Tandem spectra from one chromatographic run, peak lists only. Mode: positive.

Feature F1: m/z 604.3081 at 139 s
116.063=0.269
136.070=0.494
169.130=0.748
197.128=0.538
227.103=0.693
229.120=0.206
233.128=0.752
234.133=0.122
261.124=1.000
326.174=0.825
327.173=0.123
342.180=0.153
360.194=0.436
441.238=0.325
461.240=0.230
489.238=0.619
490.235=0.134
604.299=0.119

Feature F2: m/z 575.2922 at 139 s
70.051=0.061
115.078=0.054
120.073=0.221
195.113=0.055
198.123=0.049
216.099=0.108
217.133=0.764
218.135=0.128
226.119=0.303
234.111=0.085
245.128=0.435
246.131=0.089
314.142=0.085
331.163=0.585
332.168=0.077
333.163=0.052
428.215=1.000
429.218=0.205

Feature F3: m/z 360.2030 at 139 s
70.048=0.106
104.044=0.077
153.095=0.036
181.095=0.034
183.146=0.068
201.106=0.048
217.134=0.021
229.155=1.000
230.157=0.172
231.158=0.020
263.142=0.023

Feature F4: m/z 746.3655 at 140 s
70.053=0.067
129.099=0.085
167.077=0.069
195.074=0.102
213.124=0.062
217.134=0.487
218.140=0.060
226.155=0.127
227.153=0.053
244.162=1.000
245.131=0.121
259.082=0.187
292.122=0.072
360.196=0.095
475.201=0.070
488.287=0.228
682.362=0.396
683.369=0.080

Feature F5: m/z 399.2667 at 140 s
70.051=0.126
75.043=0.044
86.076=0.037
127.115=0.056
140.079=0.042
141.061=0.040
143.109=0.053
145.187=0.047
181.103=0.053
183.146=0.070
199.178=0.040
211.132=0.038
229.156=1.000
230.155=0.168
266.117=0.047
298.137=0.038
310.220=0.048
336.076=0.051

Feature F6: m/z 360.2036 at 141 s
70.050=0.096
104.043=0.103
181.096=0.056
183.147=0.060
201.107=0.051
229.156=1.000
230.159=0.132

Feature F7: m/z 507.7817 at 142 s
110.063=0.217
116.064=0.140
155.085=0.179
159.083=0.140
181.099=0.149
217.118=1.000
235.121=0.167
237.112=0.185
245.121=0.147
246.123=0.158
255.113=0.172
266.130=0.155
314.172=0.556
328.173=0.167
345.163=0.167
346.160=0.250
363.177=0.190
474.211=0.314

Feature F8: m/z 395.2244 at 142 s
70.050=0.352
110.062=0.745
120.079=0.192
155.090=0.535
166.050=0.151
175.093=0.179
178.133=0.230
211.138=0.179
213.125=0.164
217.118=0.308
235.115=0.145
245.134=0.179
249.100=0.906
258.141=0.145
266.125=1.000
300.144=0.157
328.148=0.195
345.164=0.157

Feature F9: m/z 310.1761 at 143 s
70.047=0.439
84.067=0.198
104.044=0.144
120.073=0.431
125.061=0.061
129.096=0.086
130.079=0.200
147.108=0.717
148.112=0.073
209.127=0.111
217.133=0.438
218.139=0.096
226.152=0.196
227.142=0.120
244.165=1.000
245.162=0.167
300.174=0.179
301.178=0.059

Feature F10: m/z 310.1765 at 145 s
70.049=0.417
84.067=0.255
99.082=0.034
104.044=0.134
120.075=0.346
121.073=0.048
129.096=0.154
130.079=0.251
147.108=0.566
148.109=0.072
153.098=0.034
181.126=0.036
217.134=0.604
218.132=0.065
226.152=0.216
244.166=1.000
245.164=0.123
300.173=0.167

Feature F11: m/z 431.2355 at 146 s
70.051=0.197
120.078=0.310
141.096=0.640
147.106=0.111
169.097=1.000
170.092=0.203
213.128=0.138
217.130=0.676
226.155=0.117
229.105=0.111
244.166=0.360
245.127=0.435
246.128=0.197
247.123=0.102
263.139=0.510
271.122=0.121
360.192=0.281
391.237=0.165

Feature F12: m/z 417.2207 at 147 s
70.050=0.106
116.064=0.165
120.073=0.122
127.081=0.785
128.085=0.045
155.078=1.000
156.076=0.087
217.133=0.091
218.137=0.037
244.163=0.025
245.134=0.037
246.121=0.026
257.135=0.044
263.144=0.059
274.155=0.085
284.143=0.045
302.151=0.064
325.022=0.023

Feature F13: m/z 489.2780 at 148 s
86.086=0.073
116.064=0.175
136.069=0.379
137.073=0.084
183.147=0.452
184.151=0.090
211.144=0.830
212.146=0.138
229.156=0.105
233.127=1.000
234.135=0.077
245.127=0.330
261.125=0.795
262.123=0.113
263.137=0.207
279.134=0.371
374.203=0.070
376.186=0.226

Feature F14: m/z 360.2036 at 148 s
70.048=0.250
86.084=0.139
117.018=0.133
120.069=0.139
124.071=0.096
129.100=0.090
183.160=0.096
191.050=0.084
196.061=0.108
202.131=0.102
212.093=0.105
213.114=0.120
217.131=0.467
229.155=1.000
230.158=0.298
250.103=0.096
263.133=0.413
316.687=0.087

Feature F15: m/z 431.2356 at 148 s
120.076=0.206
129.092=0.116
141.098=0.282
143.106=0.084
159.087=0.250
169.095=1.000
170.062=0.118
209.133=0.159
217.132=0.499
218.134=0.191
226.156=0.196
227.109=0.082
244.163=0.479
245.132=0.654
246.128=0.181
263.136=0.157
269.142=0.101
270.128=0.187

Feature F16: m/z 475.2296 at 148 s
70.049=0.078
102.049=0.049
153.065=0.068
154.044=0.048
169.136=0.085
170.057=0.051
171.074=0.296
179.136=0.051
187.089=0.051
198.056=0.048
211.147=0.054
212.099=0.071
217.135=0.051
219.079=0.277
229.153=1.000
230.155=0.202
278.104=0.059
366.217=0.055

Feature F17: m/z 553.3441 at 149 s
167.078=0.072
183.146=0.116
184.107=0.081
195.073=0.076
211.143=0.146
212.103=0.446
229.155=1.000
230.159=0.134
239.137=0.062
267.135=0.077
307.178=0.056
308.162=0.071
309.149=0.170
325.190=0.252
326.182=0.096
343.198=0.159
440.253=0.199
441.254=0.049

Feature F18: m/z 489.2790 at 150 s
70.052=0.104
86.082=0.063
116.063=0.232
136.070=0.512
183.147=0.649
184.155=0.121
211.143=0.950
212.148=0.099
233.129=1.000
234.131=0.109
245.131=0.122
261.125=0.635
262.124=0.128
263.141=0.150
279.137=0.409
305.153=0.063
374.207=0.084
376.186=0.176

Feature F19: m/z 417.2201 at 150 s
70.048=0.105
86.086=0.081
116.064=0.135
120.074=0.190
127.080=0.771
128.080=0.091
155.077=1.000
156.079=0.122
159.093=0.076
217.131=0.060
232.113=0.049
248.202=0.045
260.059=0.045
281.163=0.043
302.145=0.067
307.026=0.041
323.840=0.069
391.231=0.067

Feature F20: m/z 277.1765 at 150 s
70.050=0.267
86.085=0.349
97.069=0.131
125.064=0.162
167.079=1.000
183.147=0.507
184.110=0.173
195.073=0.476
196.060=0.152
211.143=0.306
212.104=0.657
213.104=0.156
220.148=0.166
221.145=0.131
238.153=0.123
239.137=0.199
263.141=0.129
267.131=0.121

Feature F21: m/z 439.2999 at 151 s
70.049=0.098
86.083=0.066
98.047=0.067
116.063=0.050
126.048=0.075
167.124=0.020
183.146=0.334
184.150=0.034
195.110=0.026
211.144=0.326
212.144=0.040
229.155=1.000
230.159=0.124
231.157=0.021
308.196=0.022
326.210=0.723
327.213=0.094

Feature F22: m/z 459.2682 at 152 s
70.049=0.034
98.048=0.041
126.047=0.032
166.082=0.032
167.109=0.037
169.130=0.263
170.131=0.021
195.112=0.033
197.126=0.222
198.133=0.021
213.121=0.023
263.140=1.000
264.143=0.140
360.194=0.736
361.194=0.155

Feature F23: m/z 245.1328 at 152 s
70.048=0.094
93.060=0.148
95.032=0.102
98.048=0.085
99.059=0.065
105.013=0.116
120.073=0.645
125.061=0.074
137.063=0.134
153.060=0.293
154.069=1.000
170.099=0.071
172.111=0.097
173.092=0.085
201.145=0.074
217.131=0.156
230.059=0.088
245.132=0.114

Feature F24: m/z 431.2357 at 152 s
70.049=0.251
86.080=0.152
98.051=0.188
116.066=0.203
120.074=0.618
126.054=0.179
141.096=0.884
142.101=0.167
169.095=1.000
170.102=0.131
217.131=0.612
218.146=0.134
229.153=0.257
245.130=0.597
246.127=0.155
263.144=0.496
264.142=0.161
288.174=0.173

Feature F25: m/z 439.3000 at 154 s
70.050=0.078
86.084=0.068
98.049=0.046
116.062=0.025
126.047=0.049
183.147=0.349
184.148=0.031
195.113=0.029
211.143=0.333
212.145=0.035
213.122=0.026
229.155=1.000
230.157=0.131
231.161=0.020
326.210=0.829
327.211=0.123

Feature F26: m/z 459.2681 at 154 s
70.050=0.033
72.066=0.031
98.048=0.039
169.130=0.264
170.131=0.040
195.113=0.032
197.126=0.206
263.140=1.000
264.142=0.108
265.145=0.021
348.185=0.022
360.194=0.640
361.197=0.122
362.198=0.021

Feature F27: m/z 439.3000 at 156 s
70.049=0.093
86.083=0.071
98.049=0.070
116.064=0.055
126.048=0.079
183.147=0.603
184.150=0.044
195.112=0.035
211.143=0.554
212.145=0.057
229.154=1.000
230.156=0.111
324.227=0.022
326.209=0.813
327.212=0.111

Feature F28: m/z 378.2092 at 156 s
70.050=0.245
86.082=0.303
112.031=0.134
115.049=0.157
120.070=0.195
157.055=0.234
167.078=1.000
175.064=0.234
183.155=0.136
184.104=0.638
195.073=0.177
201.123=0.173
203.064=0.204
212.104=0.682
229.154=0.936
270.150=0.261
309.143=0.371
316.148=0.214

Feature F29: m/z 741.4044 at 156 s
155.077=0.364
183.146=0.253
211.142=0.104
217.133=0.227
230.113=1.000
231.115=0.109
245.125=0.119
252.136=0.224
285.201=0.107
337.224=0.319
365.220=0.407
440.251=0.120
484.292=0.312
485.297=0.110
512.288=0.483
513.286=0.219
594.326=0.182
741.394=0.395

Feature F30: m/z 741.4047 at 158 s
120.072=0.124
127.079=0.208
155.075=0.513
156.080=0.147
183.146=0.280
211.143=0.124
217.131=0.181
230.113=1.000
302.151=0.209
337.221=0.472
365.230=0.179
371.206=0.183
484.292=0.506
485.297=0.147
512.287=0.771
513.284=0.126
594.329=0.179
741.394=0.528

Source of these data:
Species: Pseudomonas aeruginosa
Instrument: microTOF LC
Extract: ethyl acetate/methanol
Genotype: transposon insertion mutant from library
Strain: PA14
Title: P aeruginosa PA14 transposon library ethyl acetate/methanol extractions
